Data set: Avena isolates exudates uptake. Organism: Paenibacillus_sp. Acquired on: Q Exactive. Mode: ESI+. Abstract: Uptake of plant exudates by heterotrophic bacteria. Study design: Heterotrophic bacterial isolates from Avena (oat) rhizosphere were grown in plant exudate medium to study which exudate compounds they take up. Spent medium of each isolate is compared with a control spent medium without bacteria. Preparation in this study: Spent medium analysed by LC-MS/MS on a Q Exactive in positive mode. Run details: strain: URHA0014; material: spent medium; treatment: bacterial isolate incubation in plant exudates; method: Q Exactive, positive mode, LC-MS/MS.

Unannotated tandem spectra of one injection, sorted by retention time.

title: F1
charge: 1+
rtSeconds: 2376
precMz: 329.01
moz: [98.9851,174.9925,176.9896,246.8932,66.9466]
I: [1000,342,104,43,40]

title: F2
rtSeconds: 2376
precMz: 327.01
moz: [98.9850,174.9930,251.0013,108.9271,161.9220,115.8726,141.0894]
I: [1000,636,229,56,54,53,49]

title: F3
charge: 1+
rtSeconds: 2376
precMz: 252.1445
moz: [252.1437,98.9848,104.1078,132.1024,174.9908,69.9996,203.8352,101.9631,66.0878,94.9373]
I: [1000,554,500,55,51,46,44,43,42,40]

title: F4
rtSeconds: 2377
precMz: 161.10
moz: [161.0970,119.0193,133.0655,133.1005,81.9602,120.0200,95.8948,50.0056]
I: [1000,140,98,64,59,54,53,48]

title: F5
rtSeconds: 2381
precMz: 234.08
moz: [144.9939,234.0784,128.9543,77.1077,179.1085,93.8806]
I: [1000,716,665,155,148,120]

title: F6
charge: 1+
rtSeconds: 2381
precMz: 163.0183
moz: [163.0186,105.0343,139.0188,121.0085]
I: [1000,255,150,38]

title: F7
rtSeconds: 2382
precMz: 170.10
moz: [170.0969,89.0719,72.0453,93.0585,92.0503]
I: [1000,311,164,40,25]

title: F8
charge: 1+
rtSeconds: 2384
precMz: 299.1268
moz: [187.0017,130.9391,243.0645,131.8742,201.1259,185.1521,153.0134,149.1354,57.0708,56.0435,59.9943]
I: [1000,381,191,48,48,48,45,45,42,36,33]

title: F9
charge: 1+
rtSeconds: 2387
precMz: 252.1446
moz: [252.1447,98.9850,104.1078,234.0600,141.9895,126.0029,149.0518,89.0530,212.8595]
I: [1000,562,386,50,46,43,41,39,38]

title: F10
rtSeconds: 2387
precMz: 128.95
moz: [62.9828,55.0553,69.0710,83.0500]
I: [1000,600,177,154]

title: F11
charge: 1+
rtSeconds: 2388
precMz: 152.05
moz: [152.0478,58.0662,59.0741,64.9449]
I: [1000,207,176,16]

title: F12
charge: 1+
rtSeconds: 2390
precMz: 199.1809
moz: [74.0974,199.1814,111.1176,69.0710,100.0766,154.1351,71.9264]
I: [1000,761,520,331,225,42,38]

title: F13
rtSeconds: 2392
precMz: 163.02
moz: [163.0187,105.0343,139.0182,121.0172,121.0083,54.8914,52.0351]
I: [1000,202,56,48,44,38,34]

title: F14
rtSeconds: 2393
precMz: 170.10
moz: [170.0971,89.0719,72.0454,83.0863,92.0504]
I: [1000,373,161,27,21]

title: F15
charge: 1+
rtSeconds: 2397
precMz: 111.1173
moz: [69.0709,55.0553,83.0611,90.0714]
I: [1000,348,66,56]

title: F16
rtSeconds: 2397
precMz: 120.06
moz: [120.0562,91.0552,97.0086,52.0576,93.0705]
I: [1000,110,49,45,44]

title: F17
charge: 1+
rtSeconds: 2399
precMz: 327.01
moz: [98.9849,174.9928,251.0014,128.9539,68.9935,223.0506,56.9306]
I: [1000,485,122,55,48,48,43]

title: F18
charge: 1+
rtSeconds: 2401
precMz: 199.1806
moz: [74.0974,199.1814,100.0764,69.0709,111.1176,72.0455,149.0556,90.9327]
I: [1000,681,384,380,343,40,31,30]

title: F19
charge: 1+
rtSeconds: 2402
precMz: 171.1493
moz: [171.1497,89.0718,72.0454,83.0865]
I: [1000,550,259,33]

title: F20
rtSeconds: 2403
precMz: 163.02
moz: [163.0187,105.0342,139.0191,121.0083]
I: [1000,251,164,55]

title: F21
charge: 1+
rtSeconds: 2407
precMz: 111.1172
moz: [69.0709,55.0553,83.0503,83.0613]
I: [1000,399,67,62]

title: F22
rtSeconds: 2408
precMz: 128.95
moz: [62.9828,55.0554,119.9150]
I: [1000,476,145]

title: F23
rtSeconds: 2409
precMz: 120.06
moz: [120.0563,91.0549,92.0502,86.0887,51.9362]
I: [1000,266,55,53,43]

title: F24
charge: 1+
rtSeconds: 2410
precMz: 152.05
moz: [152.0477,59.0740,58.0662,135.1172,78.0349]
I: [1000,164,127,15,15]

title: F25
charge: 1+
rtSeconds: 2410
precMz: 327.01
moz: [98.9850,174.9926,251.0011,181.7909,88.0146,69.9999]
I: [1000,615,191,59,49,43]

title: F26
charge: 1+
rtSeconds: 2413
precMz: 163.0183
moz: [163.0188,105.0343,139.0189,114.1244,78.8964]
I: [1000,298,182,49,41]

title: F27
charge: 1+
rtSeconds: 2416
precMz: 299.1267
moz: [187.0016,130.9389,243.0636,244.0650,153.0143]
I: [1000,317,141,42,42]

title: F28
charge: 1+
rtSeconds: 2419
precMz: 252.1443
moz: [252.1442,98.9850,104.1078,84.0453]
I: [1000,756,369,56]

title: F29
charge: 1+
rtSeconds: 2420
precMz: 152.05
moz: [152.0478,59.0741,58.0662,57.0503]
I: [1000,198,126,13]

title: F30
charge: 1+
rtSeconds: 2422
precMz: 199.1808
moz: [74.0975,199.1816,111.1177,69.0709,100.0765,95.0612,154.1346]
I: [1000,938,439,372,316,135,89]
